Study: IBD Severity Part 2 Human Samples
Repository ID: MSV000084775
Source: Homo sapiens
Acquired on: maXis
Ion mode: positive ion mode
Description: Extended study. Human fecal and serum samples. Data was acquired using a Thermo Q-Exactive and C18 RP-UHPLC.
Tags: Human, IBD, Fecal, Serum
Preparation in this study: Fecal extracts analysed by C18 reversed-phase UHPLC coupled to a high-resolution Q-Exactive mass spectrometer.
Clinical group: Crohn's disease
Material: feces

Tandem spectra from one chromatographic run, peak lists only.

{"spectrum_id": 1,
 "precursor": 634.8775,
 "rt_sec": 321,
 "peak_mz": [73.0281,80.0541,89.0592,102.0674,124.0804,133.0855,144.0764,146.0932,166.0898,168.1056,177.1114,188.1024,277.0963,335.1338,347.1281,365.1393,508.2105,633.2975],
 "height": [21.7,28.1,71.3,44.1,27.7,100.0,16.3,28.8,26.6,19.4,54.7,33.5,13.9,20.7,26.6,27.6,25.4,23.3]}

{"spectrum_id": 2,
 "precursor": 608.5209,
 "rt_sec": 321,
 "peak_mz": [80.0534,87.0430,89.0590,102.0675,124.0799,133.0858,144.0775,146.0937,155.0991,166.0900,168.1060,177.1123,188.1032,199.1250,210.1147,221.1366,232.1280,569.3124],
 "height": [13.0,20.8,68.8,38.2,44.4,100.0,13.1,31.3,13.6,28.4,16.7,62.4,26.5,11.1,11.8,11.3,15.1,10.2]}

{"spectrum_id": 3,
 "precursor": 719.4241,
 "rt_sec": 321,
 "peak_mz": [73.0272,80.0544,87.0443,89.0600,102.0681,124.0802,133.0859,144.0788,146.0941,155.0991,166.0881,168.1064,177.1110,188.1011,199.1242,210.1145,221.1357,232.1294],
 "height": [13.9,21.7,18.2,44.8,17.0,55.0,100.0,18.6,37.9,30.0,17.2,23.1,50.7,45.1,11.7,16.5,14.1,19.8]}

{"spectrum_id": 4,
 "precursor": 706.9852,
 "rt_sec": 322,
 "peak_mz": [80.0543,87.0434,89.0595,102.0669,124.0814,131.0687,133.0859,144.0767,146.0925,155.0969,166.0890,175.0918,177.1106,188.1034,210.1162,221.1418,254.1427,265.1618],
 "height": [13.4,14.8,39.6,25.3,37.7,18.2,100.0,8.5,24.4,18.6,16.8,9.2,41.9,30.7,10.0,13.2,11.6,8.8]}

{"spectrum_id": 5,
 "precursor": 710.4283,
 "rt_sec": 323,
 "peak_mz": [87.0425,89.0595,102.0660,117.0892,124.0809,133.0851,144.0762,146.0933,155.0975,166.0880,168.1085,175.0918,177.1121,188.1019,199.1252,221.1380,223.1220,265.1635],
 "height": [14.4,53.6,42.3,19.9,64.3,100.0,13.0,41.4,24.8,19.2,13.0,16.0,79.8,14.0,13.5,20.3,10.2,15.7]}

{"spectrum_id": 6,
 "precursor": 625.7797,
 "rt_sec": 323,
 "peak_mz": [80.0549,89.0592,102.0664,124.0800,133.0861,144.0760,146.0928,155.0985,166.0890,168.1076,177.1116,188.1029,210.1149,221.1359,232.1293,622.0298,623.0317,624.0350],
 "height": [8.5,15.9,11.6,17.9,34.8,7.8,13.4,4.7,11.8,4.8,20.5,9.5,4.6,5.6,6.9,100.0,94.4,16.8]}

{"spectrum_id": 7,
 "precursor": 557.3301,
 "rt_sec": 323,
 "peak_mz": [73.0273,80.0542,87.0436,89.0597,102.0654,124.0792,133.0864,134.0907,137.0621,144.0781,146.0926,155.1012,166.0883,177.1127,188.1042,210.1169,232.1288,481.2735],
 "height": [19.0,13.4,22.1,74.1,39.1,33.6,100.0,14.9,17.6,13.5,25.3,14.4,29.8,69.8,22.6,10.9,19.5,16.5]}

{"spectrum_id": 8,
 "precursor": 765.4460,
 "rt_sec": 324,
 "peak_mz": [80.0552,87.0434,89.0594,102.0671,111.0765,124.0800,133.0854,137.0638,144.0783,146.0936,166.0892,168.1038,177.1120,190.1203,199.1227,210.1156,309.1871,642.5241],
 "height": [10.3,4.5,28.4,23.8,5.1,35.1,100.0,5.3,21.6,12.9,22.1,5.5,28.4,5.5,5.6,7.3,6.9,5.0]}

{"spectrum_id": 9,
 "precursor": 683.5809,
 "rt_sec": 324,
 "peak_mz": [80.0546,87.0447,89.0591,102.0680,124.0807,133.0849,144.0779,146.0914,155.0980,166.0888,168.1076,177.1115,188.1019,210.1168,221.1376,235.7939,254.1420,265.1636],
 "height": [22.4,9.0,61.5,22.0,50.0,100.0,14.1,25.3,24.6,21.8,13.6,56.9,25.7,21.2,22.5,8.9,9.9,15.6]}

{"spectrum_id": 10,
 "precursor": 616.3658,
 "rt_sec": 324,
 "peak_mz": [73.0281,80.0545,87.0438,89.0590,102.0669,124.0802,133.0854,144.0774,146.0941,166.0880,177.1113,188.1032,202.0851,210.1159,313.1523,314.1537,315.1684,325.1521],
 "height": [19.7,21.4,20.5,77.8,49.4,53.1,100.0,35.3,14.2,18.9,56.3,21.9,14.7,18.2,60.9,15.8,17.0,44.8]}

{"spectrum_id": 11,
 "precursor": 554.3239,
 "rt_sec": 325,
 "peak_mz": [73.0279,89.0603,102.0685,124.0796,133.0860,134.0873,144.0782,146.0945,155.0996,166.0867,168.1041,177.1129,188.1029,233.0741,236.1198,254.1414,306.1526,507.2904],
 "height": [14.3,25.6,25.0,27.7,100.0,12.0,15.9,22.5,20.7,18.5,12.3,34.9,21.2,10.0,9.8,16.6,10.8,13.1]}

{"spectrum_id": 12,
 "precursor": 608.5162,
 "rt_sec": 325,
 "peak_mz": [73.0280,80.0539,87.0449,89.0590,102.0676,124.0795,131.0713,133.0854,144.0771,146.0927,155.0989,166.0891,168.1070,177.1116,188.1036,199.1194,210.1136,569.3193],
 "height": [11.8,14.9,9.7,61.9,29.1,31.2,8.2,100.0,15.7,21.2,10.3,15.7,12.5,42.9,11.1,7.3,14.2,6.5]}

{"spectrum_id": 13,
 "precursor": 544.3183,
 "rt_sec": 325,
 "peak_mz": [73.0279,80.0543,87.0458,89.0587,102.0654,124.0786,133.0855,144.0756,162.1125,163.1156,166.0908,177.1107,196.0886,218.0964,221.1395,341.1884,437.2356,485.2309],
 "height": [13.8,14.3,7.8,23.8,6.1,4.9,24.2,9.5,100.0,11.9,10.6,11.3,7.1,5.3,9.1,7.9,6.7,16.9]}

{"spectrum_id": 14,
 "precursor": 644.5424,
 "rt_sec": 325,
 "peak_mz": [73.0282,80.0540,87.0436,89.0591,102.0670,124.0798,133.0854,144.0772,146.0941,155.0996,166.0890,168.1069,175.0937,177.1114,188.1033,199.1238,210.1134,221.1387],
 "height": [10.1,14.9,12.7,44.6,30.7,45.1,100.0,14.2,24.2,23.2,21.1,8.7,8.4,47.9,18.2,10.4,15.2,12.5]}

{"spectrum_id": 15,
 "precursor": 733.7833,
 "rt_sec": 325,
 "peak_mz": [73.0278,80.0536,87.0431,89.0596,102.0676,124.0796,131.0685,133.0854,146.0931,155.0999,166.0906,168.1073,177.1114,188.1024,190.1168,199.1260,221.1392,644.0033],
 "height": [13.9,14.5,14.8,53.2,40.2,84.7,15.0,100.0,48.3,16.6,29.4,36.4,77.1,20.0,19.5,16.9,20.7,16.2]}

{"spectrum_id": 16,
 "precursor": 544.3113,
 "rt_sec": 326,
 "peak_mz": [73.0277,87.0443,89.0590,102.0682,124.0792,133.0857,144.0762,162.1123,163.1146,177.1126,251.0775,277.1001,341.1926,383.1989,384.1972,447.2354,481.2671,485.2264],
 "height": [5.7,5.7,22.0,4.1,5.0,13.5,4.6,100.0,12.2,2.7,5.6,4.0,5.2,4.8,3.8,2.7,2.7,5.8]}

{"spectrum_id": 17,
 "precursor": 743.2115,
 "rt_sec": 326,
 "peak_mz": [80.0539,87.0433,89.0595,102.0670,117.0896,124.0793,133.0849,144.0757,146.0945,155.0990,166.0887,168.1046,177.1118,190.1184,199.1244,210.1163,221.1364,265.1454],
 "height": [15.9,20.1,45.7,46.2,13.4,48.9,100.0,17.0,20.1,22.0,20.0,16.8,60.6,12.4,14.2,13.9,24.3,11.9]}

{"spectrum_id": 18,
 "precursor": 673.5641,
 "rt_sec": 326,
 "peak_mz": [73.0283,80.0537,87.0429,89.0591,102.0671,117.0903,124.0805,133.0855,144.0771,146.0935,155.0988,166.0871,168.1083,177.1112,188.1017,190.1209,199.1256,221.1376],
 "height": [17.4,17.1,15.6,74.9,28.7,10.7,60.0,100.0,14.1,34.8,28.8,13.3,16.1,64.6,14.1,11.2,15.3,18.8]}

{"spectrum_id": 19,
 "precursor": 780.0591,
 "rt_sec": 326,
 "peak_mz": [73.0282,87.0447,89.0589,102.0663,117.0892,124.0797,131.0720,133.0862,144.0765,146.0934,155.0985,166.0899,168.1065,177.1114,190.1181,221.1379,254.1405,298.1680],
 "height": [11.6,12.6,67.7,23.6,22.0,40.1,16.3,100.0,11.8,48.8,18.7,16.2,29.5,60.6,19.1,27.6,10.6,9.4]}

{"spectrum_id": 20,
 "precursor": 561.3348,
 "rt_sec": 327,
 "peak_mz": [73.0292,80.0526,87.0428,89.0596,102.0678,124.0805,131.0676,133.0847,144.0768,146.0942,166.0900,177.1134,188.1023,199.1264,210.1173,221.1168,221.1393,232.1267],
 "height": [29.1,16.4,12.3,66.6,30.1,71.7,11.2,100.0,31.5,20.1,25.0,81.8,29.4,15.3,22.8,20.0,16.5,22.3]}

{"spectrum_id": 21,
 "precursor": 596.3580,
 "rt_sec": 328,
 "peak_mz": [73.0279,80.0536,89.0590,102.0669,124.0797,133.0855,144.0763,146.0947,155.0984,166.0889,177.1104,180.1011,188.1030,210.1151,221.1386,232.1320,303.1709,304.1734],
 "height": [13.9,16.5,74.6,48.4,50.1,100.0,45.5,20.6,20.8,31.8,51.2,47.2,11.7,12.6,23.1,14.1,62.3,14.5]}

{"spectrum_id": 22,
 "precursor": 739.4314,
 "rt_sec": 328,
 "peak_mz": [73.0287,80.0542,89.0594,102.0662,117.0907,124.0805,133.0863,144.0775,146.0952,155.0981,166.0891,175.0944,177.1107,188.1031,199.1237,210.1170,221.1367,254.1411],
 "height": [9.1,17.7,50.5,46.5,17.2,44.1,100.0,14.6,27.2,9.9,20.7,11.5,64.1,15.2,19.9,9.1,34.5,10.5]}

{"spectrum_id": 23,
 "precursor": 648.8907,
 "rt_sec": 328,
 "peak_mz": [73.0281,80.0547,87.0455,89.0594,102.0668,117.0889,124.0803,133.0854,144.0763,146.0933,155.0987,166.0889,168.1066,177.1114,188.1025,190.1196,210.1164,221.1377],
 "height": [8.8,23.5,8.6,40.9,34.2,14.2,37.6,100.0,15.7,24.5,10.4,15.6,16.0,72.5,11.2,14.7,8.3,24.7]}

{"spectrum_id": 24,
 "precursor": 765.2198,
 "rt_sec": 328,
 "peak_mz": [80.0542,89.0592,102.0677,117.0911,124.0795,133.0855,134.0897,146.0935,155.0988,161.1147,166.0893,168.1054,175.0959,177.1127,210.1204,221.1368,243.1515,265.1663],
 "height": [18.4,27.3,51.9,22.4,48.1,100.0,13.2,38.4,32.2,14.6,21.9,34.5,16.5,80.8,25.9,25.1,13.3,21.8]}

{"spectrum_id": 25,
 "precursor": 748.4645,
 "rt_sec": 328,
 "peak_mz": [73.0271,80.0545,87.0434,89.0596,90.0630,102.0678,124.0805,133.0847,134.0891,144.0764,146.0944,155.1014,165.0825,166.0881,168.1076,177.1106,188.1012,210.1158],
 "height": [19.5,35.5,20.2,68.9,8.9,48.4,67.4,100.0,14.8,22.1,27.1,19.5,9.8,16.8,11.1,29.9,17.8,14.1]}

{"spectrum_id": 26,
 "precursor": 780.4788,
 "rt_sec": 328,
 "peak_mz": [87.0433,89.0578,113.0585,117.0892,124.0803,131.0702,133.0857,144.0766,146.0926,155.0961,166.0906,177.1116,190.1183,210.1137,221.1172,221.1396,232.1271,254.1421],
 "height": [15.2,49.6,12.8,21.0,72.7,15.1,100.0,17.8,52.0,13.6,19.2,68.0,25.4,19.7,11.9,33.9,21.4,12.2]}

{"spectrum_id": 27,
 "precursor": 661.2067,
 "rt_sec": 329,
 "peak_mz": [80.0548,87.0447,89.0596,102.0668,117.0921,124.0806,133.0856,144.0761,146.0925,155.0980,166.0889,168.1068,177.1119,188.1015,190.1205,199.1248,221.1374,232.1300],
 "height": [10.3,13.2,48.5,36.1,9.7,49.6,100.0,17.0,26.4,10.8,19.0,9.4,56.7,8.5,11.0,10.3,13.0,7.3]}

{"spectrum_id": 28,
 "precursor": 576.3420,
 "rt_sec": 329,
 "peak_mz": [73.0284,80.0541,87.0430,89.0594,102.0669,111.0716,124.0813,133.0859,144.0783,146.0929,155.0990,166.0893,168.1071,177.1127,188.1032,210.1149,221.1364,235.7938],
 "height": [21.5,24.9,22.0,83.6,37.7,12.3,59.0,100.0,40.0,53.5,20.6,22.2,18.4,52.9,23.3,17.1,24.5,11.3]}

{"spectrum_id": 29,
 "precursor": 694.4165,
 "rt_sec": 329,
 "peak_mz": [73.0290,87.0440,89.0595,102.0669,124.0804,131.0689,133.0857,144.0767,146.0937,155.1010,166.0901,168.1068,175.0964,177.1117,188.1029,190.1214,221.1375,232.1312],
 "height": [11.8,18.5,47.1,49.3,64.3,13.1,100.0,17.8,55.7,12.8,18.3,27.9,11.6,64.3,19.3,12.4,24.4,13.3]}

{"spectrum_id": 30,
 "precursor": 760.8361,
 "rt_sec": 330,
 "peak_mz": [87.0435,89.0594,102.0671,124.0799,131.0702,133.0852,146.0932,155.0981,166.0914,168.1067,177.1117,188.1050,190.1209,199.1245,210.1170,221.1374,237.1345,265.1605],
 "height": [13.0,56.0,33.6,49.3,10.4,100.0,38.7,15.7,13.8,17.6,72.3,10.3,13.4,19.4,23.2,33.0,11.4,18.8]}

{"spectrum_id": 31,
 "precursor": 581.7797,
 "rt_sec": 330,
 "peak_mz": [73.0289,80.0537,87.0421,89.0590,102.0668,124.0798,131.0701,133.0859,144.0776,146.0943,166.0900,168.1062,177.1121,188.1041,210.1158,221.1381,232.1269,254.1427],
 "height": [21.6,22.6,14.5,76.3,63.7,47.1,11.7,100.0,31.2,28.0,21.6,11.5,71.8,34.3,21.8,18.8,11.8,15.9]}

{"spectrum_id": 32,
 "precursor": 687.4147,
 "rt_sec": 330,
 "peak_mz": [73.0273,80.0540,87.0435,89.0591,102.0669,117.0908,124.0801,133.0851,144.0766,146.0934,155.0983,166.0886,168.1066,177.1124,199.1255,210.1151,221.1367,232.1306],
 "height": [13.2,17.9,21.0,65.7,41.0,8.1,49.0,100.0,13.5,44.1,18.9,15.0,15.5,55.3,8.1,8.5,14.6,7.6]}

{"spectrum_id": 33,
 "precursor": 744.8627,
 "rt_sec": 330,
 "peak_mz": [73.0278,80.0543,87.0434,89.0594,102.0672,117.0908,124.0797,133.0862,144.0759,146.0936,155.0983,166.0905,168.1076,177.1115,188.1005,199.1271,221.1384,243.1500],
 "height": [13.3,10.2,16.0,57.0,27.3,13.2,35.4,100.0,19.2,43.5,17.5,17.0,16.9,81.3,10.2,10.4,34.8,9.7]}

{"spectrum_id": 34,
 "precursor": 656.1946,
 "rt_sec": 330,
 "peak_mz": [73.0282,80.0538,87.0439,89.0593,102.0672,117.0905,124.0806,133.0853,144.0765,146.0935,155.0985,166.0908,168.1064,177.1112,188.1033,190.1208,199.1249,221.1394],
 "height": [25.1,11.5,14.4,57.7,47.8,13.5,49.7,100.0,18.0,40.7,17.0,19.8,13.4,54.0,17.0,12.7,10.3,17.0]}

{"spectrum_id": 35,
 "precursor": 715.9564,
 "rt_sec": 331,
 "peak_mz": [73.0281,80.0540,87.0441,89.0592,102.0672,124.0803,133.0856,144.0759,146.0940,155.0989,166.0896,168.1062,177.1120,188.1025,190.1199,199.1239,210.1168,221.1374],
 "height": [14.5,13.8,20.6,59.8,36.9,64.0,100.0,13.3,37.2,23.7,19.6,14.9,79.3,15.0,11.6,13.9,9.5,23.0]}

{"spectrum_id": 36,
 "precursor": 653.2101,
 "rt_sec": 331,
 "peak_mz": [80.0539,87.0424,89.0595,102.0675,117.0906,124.0809,131.0697,133.0857,144.0769,146.0940,155.0999,166.0915,168.1069,177.1115,188.1025,190.1191,199.1253,221.1376],
 "height": [14.7,8.5,42.8,48.9,7.9,48.8,8.0,100.0,12.4,41.5,16.1,15.7,9.4,58.6,17.2,8.4,9.9,17.6]}

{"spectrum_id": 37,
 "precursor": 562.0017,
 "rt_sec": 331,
 "peak_mz": [73.0285,80.0537,87.0434,89.0594,102.0685,124.0800,133.0858,143.0651,144.0765,146.0934,155.0992,166.0899,168.1067,177.1124,221.1193,221.1371,254.1427,331.1750],
 "height": [16.0,19.5,10.6,51.7,38.9,32.9,100.0,8.3,23.3,35.1,10.1,30.1,17.9,40.2,10.3,17.2,10.7,8.3]}

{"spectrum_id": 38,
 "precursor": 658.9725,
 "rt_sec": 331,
 "peak_mz": [73.0288,80.0544,87.0440,89.0593,102.0671,124.0804,133.0854,144.0777,146.0936,155.0987,166.0900,168.1075,177.1118,188.1032,190.1203,199.1252,221.1385,232.1286],
 "height": [11.6,21.0,12.2,50.9,42.5,42.4,100.0,12.1,30.8,21.1,19.5,12.7,61.9,13.7,11.0,11.4,13.8,9.7]}

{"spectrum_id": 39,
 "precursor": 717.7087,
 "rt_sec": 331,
 "peak_mz": [73.0279,80.0537,87.0441,89.0592,102.0679,117.0900,124.0806,133.0854,143.0658,144.0772,146.0931,155.0988,166.0904,168.1061,177.1114,188.1024,190.1187,221.1374],
 "height": [23.8,30.4,30.3,81.5,53.6,14.5,54.3,100.0,8.2,17.6,24.2,13.4,15.5,14.8,51.5,15.1,8.6,11.5]}

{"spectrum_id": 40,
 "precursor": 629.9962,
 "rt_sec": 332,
 "peak_mz": [73.0275,80.0541,87.0434,89.0594,102.0672,124.0801,131.0691,133.0854,144.0764,146.0938,155.0989,166.0883,168.1075,177.1110,188.1043,190.1215,221.1386,254.1464],
 "height": [14.2,15.8,9.1,43.1,49.2,49.7,10.3,100.0,11.8,36.9,22.6,21.3,20.7,56.6,25.2,8.4,24.4,7.8]}

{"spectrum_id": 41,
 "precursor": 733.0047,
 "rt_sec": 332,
 "peak_mz": [73.0275,80.0537,87.0443,89.0595,102.0672,117.0909,124.0809,133.0854,146.0922,155.0988,166.0906,168.1069,177.1120,188.1021,210.1177,221.1390,232.1296,265.1650],
 "height": [20.5,13.8,11.3,54.3,34.8,15.5,44.5,100.0,35.7,20.3,18.1,28.8,52.0,26.0,16.8,27.6,11.0,10.6]}

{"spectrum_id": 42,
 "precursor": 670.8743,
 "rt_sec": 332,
 "peak_mz": [80.0547,87.0441,89.0592,102.0668,117.0915,124.0799,133.0853,144.0754,146.0927,155.0987,166.0900,168.1043,175.0946,177.1115,188.1014,190.1179,221.1382,232.1264],
 "height": [23.8,11.3,66.7,62.2,11.1,42.4,100.0,20.9,37.6,25.9,16.9,10.7,13.2,64.3,23.4,14.0,25.2,11.8]}

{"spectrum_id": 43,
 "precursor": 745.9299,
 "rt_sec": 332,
 "peak_mz": [87.0437,89.0588,102.0674,113.0594,117.0905,124.0807,133.0851,144.0758,146.0952,155.0988,166.0920,168.1071,177.1112,199.1261,210.1154,221.1391,254.1392,309.1909],
 "height": [22.5,68.4,28.4,15.9,22.2,61.9,100.0,16.5,35.5,21.2,19.7,34.3,68.6,19.7,16.2,21.0,13.0,13.2]}

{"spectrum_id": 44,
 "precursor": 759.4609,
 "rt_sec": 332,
 "peak_mz": [87.0431,89.0588,102.0666,124.0803,131.0731,133.0852,146.0926,155.0987,166.0888,168.1052,175.0943,177.1129,190.1212,221.1364,232.1297,243.1509,265.1653,353.2166],
 "height": [21.4,55.1,39.0,35.3,13.6,100.0,56.6,24.1,16.9,26.3,10.8,72.7,11.2,27.4,15.4,10.3,14.0,10.0]}

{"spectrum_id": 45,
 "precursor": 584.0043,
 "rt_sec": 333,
 "peak_mz": [73.0292,80.0544,87.0443,89.0593,102.0669,124.0802,133.0845,144.0769,146.0919,155.0990,166.0911,168.1095,177.1116,188.1061,190.1210,210.1139,221.1363,232.1270],
 "height": [11.6,29.4,23.7,60.8,56.0,41.5,100.0,24.2,26.2,11.8,32.0,13.8,37.7,14.6,15.9,12.3,17.3,13.6]}

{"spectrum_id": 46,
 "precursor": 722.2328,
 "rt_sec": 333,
 "peak_mz": [73.0281,89.0592,102.0670,117.0905,124.0806,133.0855,144.0774,146.0912,155.0977,157.0842,166.0908,168.1068,177.1118,188.1003,199.1232,221.1381,254.1468,276.1558],
 "height": [16.3,59.4,24.1,11.9,39.7,100.0,15.6,15.5,33.1,11.4,31.2,18.1,44.9,14.1,15.0,21.1,12.2,12.4]}

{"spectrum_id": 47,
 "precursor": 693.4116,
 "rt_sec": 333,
 "peak_mz": [73.0291,80.0532,87.0426,89.0603,102.0674,124.0795,133.0856,144.0766,146.0936,155.0989,166.0877,168.1064,177.1106,188.1010,190.1187,210.1127,221.1360,232.1266],
 "height": [9.8,13.1,12.3,28.8,22.6,40.1,100.0,12.0,38.7,11.9,10.9,11.1,38.1,9.7,11.1,12.1,15.0,16.9]}

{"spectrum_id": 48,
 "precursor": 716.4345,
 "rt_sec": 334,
 "peak_mz": [73.0279,89.0595,90.0631,102.0670,117.0891,124.0794,133.0857,144.0768,146.0929,155.1008,166.0892,168.1078,177.1117,199.1238,210.1187,221.1360,232.1308,235.7886],
 "height": [8.6,44.4,8.4,39.3,8.8,40.2,100.0,13.5,30.9,11.0,18.1,17.5,53.9,14.7,11.5,32.3,12.2,9.3]}

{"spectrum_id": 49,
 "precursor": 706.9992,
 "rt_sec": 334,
 "peak_mz": [80.0541,87.0438,89.0596,102.0661,117.0904,124.0800,133.0864,134.0887,144.0757,146.0938,155.0983,166.0886,168.1088,175.0939,177.1117,188.1002,221.1383,644.0115],
 "height": [29.5,13.8,32.6,32.7,14.0,33.0,100.0,18.1,14.5,24.7,18.9,22.4,17.3,16.0,58.8,25.1,28.2,17.7]}

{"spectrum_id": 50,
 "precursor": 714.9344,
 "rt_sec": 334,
 "peak_mz": [80.0553,87.0424,89.0591,102.0671,124.0797,133.0855,144.0766,146.0924,166.0858,168.1067,175.0978,177.1115,210.1158,221.1409,232.1299,243.1501,254.1406,265.1655],
 "height": [13.2,15.4,39.2,26.4,75.1,100.0,18.0,33.3,16.5,15.9,12.3,34.5,29.4,15.3,11.8,11.9,14.4,21.1]}

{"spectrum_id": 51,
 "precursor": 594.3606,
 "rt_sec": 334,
 "peak_mz": [73.0287,80.0546,89.0591,102.0670,124.0804,133.0856,144.0781,146.0938,166.0900,177.1104,188.1024,210.1167,221.1377,243.1517,254.1362,276.1525,393.2116,481.2614],
 "height": [9.4,21.8,63.3,37.5,31.7,100.0,11.8,29.3,16.3,46.4,14.5,10.5,20.6,6.2,6.1,7.7,7.3,8.1]}

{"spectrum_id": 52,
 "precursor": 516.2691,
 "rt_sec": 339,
 "peak_mz": [131.0550,145.0154,411.2183,413.2310,418.0327,429.2338,430.2300,431.2508,447.2428,448.2466,449.2534,459.2257,465.1924,465.2532,466.2553,467.2628,495.2219,513.2144],
 "height": [6.2,6.5,10.5,10.9,4.8,64.5,17.2,20.9,92.2,31.9,16.4,4.8,5.0,100.0,47.1,9.5,5.4,6.1]}

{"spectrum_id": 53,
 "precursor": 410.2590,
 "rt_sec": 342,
 "peak_mz": [112.9906,188.9185,309.2580,355.2657],
 "height": [68.8,65.6,74.0,100.0]}

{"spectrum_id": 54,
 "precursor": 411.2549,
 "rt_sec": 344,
 "peak_mz": [409.1981,411.2500],
 "height": [3.6,100.0]}

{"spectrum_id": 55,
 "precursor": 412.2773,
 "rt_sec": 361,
 "peak_mz": [145.1018,176.9849,195.1369,203.1406,255.2070,321.2552,339.2734,345.8745,355.2674,356.2652,357.2805,358.2780],
 "height": [14.1,14.3,21.3,16.9,14.1,15.6,16.5,14.1,23.6,15.6,100.0,19.1]}

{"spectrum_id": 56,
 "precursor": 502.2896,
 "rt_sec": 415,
 "peak_mz": [397.2401,398.2472,415.2502,416.2561,433.2676,434.2651,435.2775,451.2732,452.2733,453.2749,455.2688],
 "height": [22.9,6.9,52.6,15.3,75.8,18.5,5.2,100.0,16.2,4.2,4.3]}

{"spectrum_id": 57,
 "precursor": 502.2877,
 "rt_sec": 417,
 "peak_mz": [397.2428,398.2414,415.2516,416.2525,417.2660,433.2637,434.2696,435.2607,451.2195,451.2729,452.2774,453.2766],
 "height": [17.0,5.6,57.2,13.8,2.9,75.5,16.5,3.6,3.0,100.0,18.7,5.9]}

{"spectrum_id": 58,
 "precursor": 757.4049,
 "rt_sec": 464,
 "peak_mz": [102.0688,124.0785,349.2040,357.1506,441.2414,757.4013],
 "height": [5.8,6.1,13.0,15.5,10.9,100.0]}

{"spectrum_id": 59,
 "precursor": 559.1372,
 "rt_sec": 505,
 "peak_mz": [64.9759,73.0454,137.0634,196.8723,301.0602,301.2162,559.1323],
 "height": [5.8,4.9,4.8,4.8,5.3,6.5,100.0]}

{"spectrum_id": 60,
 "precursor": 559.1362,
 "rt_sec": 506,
 "peak_mz": [73.0489,223.0670,299.0559,301.0575,301.2103,357.0681,559.1290],
 "height": [1.8,1.9,2.0,2.7,2.1,2.5,100.0]}

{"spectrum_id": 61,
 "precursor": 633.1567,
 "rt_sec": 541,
 "peak_mz": [73.0478,223.0649,225.0518,267.0029,286.0077,299.0594,300.0611,347.9768,355.0691,356.0698,357.0653,598.4050,630.4835,633.1503],
 "height": [1.0,1.3,0.7,0.7,0.7,0.7,0.8,0.7,1.0,1.0,1.2,0.9,0.7,100.0]}

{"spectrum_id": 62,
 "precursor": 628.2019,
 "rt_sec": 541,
 "peak_mz": [73.0476,223.0630,224.0694,225.0435,251.1168,268.9839,281.0499,285.0098,299.0605,323.1553,341.0200,349.4040,355.0704,356.0692,357.0661,359.0317,371.1054,429.0826],
 "height": [12.8,51.7,19.0,18.5,8.0,9.9,19.7,15.0,40.1,9.2,13.4,7.9,100.0,58.3,27.2,33.4,28.9,12.1]}

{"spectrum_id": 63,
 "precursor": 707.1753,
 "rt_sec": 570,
 "peak_mz": [80.9488,123.0412,223.0606,242.8467,281.0495,286.0132,298.0840,299.0555,300.0533,355.0757,356.0659,357.0676,362.0224,549.0462,707.1696],
 "height": [1.2,1.2,1.9,1.1,1.3,1.2,1.1,1.0,1.1,2.5,1.4,4.4,1.0,1.0,100.0]}

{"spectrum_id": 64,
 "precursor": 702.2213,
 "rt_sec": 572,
 "peak_mz": [223.0601,225.0601,281.0472,285.0100,299.0604,301.0622,341.0180,355.0682,356.0704,357.0722,359.0301,360.0317,361.0241,371.1005,372.1058,373.0709,429.0916,431.0866],
 "height": [52.4,16.7,24.8,37.6,57.5,16.7,18.5,100.0,31.3,20.4,62.9,16.5,16.9,50.8,20.6,17.7,22.0,24.6]}

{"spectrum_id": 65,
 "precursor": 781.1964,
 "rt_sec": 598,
 "peak_mz": [73.0475,221.0847,223.0656,224.0654,285.0108,297.0827,299.0621,355.0725,356.0664,357.0674,359.0348,361.0286,371.1011,372.1002,373.0927,429.0957,430.0905,781.1895],
 "height": [2.6,1.8,4.8,2.2,4.2,2.0,4.9,10.3,8.2,8.0,2.8,3.3,3.6,5.3,3.4,2.2,2.5,100.0]}

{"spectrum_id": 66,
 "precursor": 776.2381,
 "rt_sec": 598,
 "peak_mz": [223.0647,281.0517,285.0116,297.0850,299.0611,300.0671,301.0600,355.0714,356.0706,359.0298,360.0351,371.1013,372.0984,373.0937,429.0898,430.0869,431.0855,446.1163],
 "height": [45.4,13.7,21.2,17.3,32.5,15.0,12.2,100.0,31.1,29.9,13.7,69.9,23.0,18.3,22.8,16.7,21.1,13.7]}

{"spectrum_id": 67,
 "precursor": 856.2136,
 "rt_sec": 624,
 "peak_mz": [285.0169,299.0632,355.0727,356.0746,357.0742,358.0630,359.0331,361.0238,371.0980,372.1057,373.0999,374.0954,429.0876,430.0981,431.0903,447.1176,519.2667,856.2073],
 "height": [9.1,15.8,33.0,43.4,23.8,17.9,9.9,7.5,13.9,14.8,30.1,12.5,12.1,15.4,19.6,13.3,7.5,100.0]}

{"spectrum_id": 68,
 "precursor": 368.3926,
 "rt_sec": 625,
 "peak_mz": [69.0689,74.0598,81.0699,83.0871,88.0750,95.0867,97.0644,97.1021,100.0764,107.0821,115.9619,116.1063,121.1023,123.0847,133.9839,158.1524,285.0023,368.3919],
 "height": [7.1,6.8,7.7,11.7,15.1,9.1,6.2,9.7,5.5,5.8,5.2,5.2,6.0,5.2,5.4,8.5,6.0,100.0]}

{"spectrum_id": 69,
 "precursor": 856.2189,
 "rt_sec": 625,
 "peak_mz": [223.0636,224.0654,299.0662,355.0728,356.0730,357.0700,358.0695,371.1026,372.1022,373.1003,374.0955,429.0941,430.0944,431.0878,432.0877,446.1227,447.1172,856.2122],
 "height": [26.2,9.8,10.5,31.7,41.4,36.6,13.2,25.5,17.2,37.6,13.9,8.7,9.0,19.2,11.0,9.0,11.0,100.0]}

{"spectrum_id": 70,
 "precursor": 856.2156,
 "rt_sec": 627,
 "peak_mz": [223.0640,299.0664,355.0699,356.0704,357.0706,358.0692,359.0243,361.0240,371.1006,372.1082,373.1005,374.1009,430.0895,431.0900,432.0861,446.1225,447.1238,856.2168],
 "height": [9.6,14.6,30.3,26.1,41.3,15.0,7.6,8.1,11.3,14.8,27.4,11.0,11.4,22.5,9.6,7.6,9.4,100.0]}

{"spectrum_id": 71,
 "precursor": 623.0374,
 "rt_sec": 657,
 "peak_mz": [90.9756,125.9879,209.0818,237.1097,289.9464,329.9668,349.2016,351.1799,393.9768,413.9817,416.9665,455.9905,476.0010,477.9889,540.0111,541.0055,558.0212,623.0394],
 "height": [9.6,6.9,6.1,12.6,7.2,6.3,5.9,9.7,7.5,6.9,8.3,10.8,11.7,21.5,54.4,11.1,24.4,100.0]}

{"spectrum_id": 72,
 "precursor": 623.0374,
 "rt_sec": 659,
 "peak_mz": [80.9464,177.0144,181.0860,229.9883,238.9059,289.9446,351.9592,393.9741,395.9525,413.9838,455.9964,475.9958,477.9898,540.0114,541.0164,558.0227,567.3183,623.0407],
 "height": [12.5,11.1,10.9,10.4,15.7,9.8,12.2,15.7,13.9,24.8,13.6,16.4,15.3,100.0,19.5,18.0,10.1,98.6]}

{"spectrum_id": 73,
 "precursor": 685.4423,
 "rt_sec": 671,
 "peak_mz": [90.9753,123.1218,163.0046,209.0758,216.9259,217.0856,226.9504,284.9597,365.1953,383.1956,683.4558,685.4458],
 "height": [3.2,1.7,1.8,2.8,2.6,2.1,1.7,1.7,2.1,2.5,2.7,100.0]}

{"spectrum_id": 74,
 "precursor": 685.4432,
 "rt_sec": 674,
 "peak_mz": [685.4456],
 "height": [100.0]}
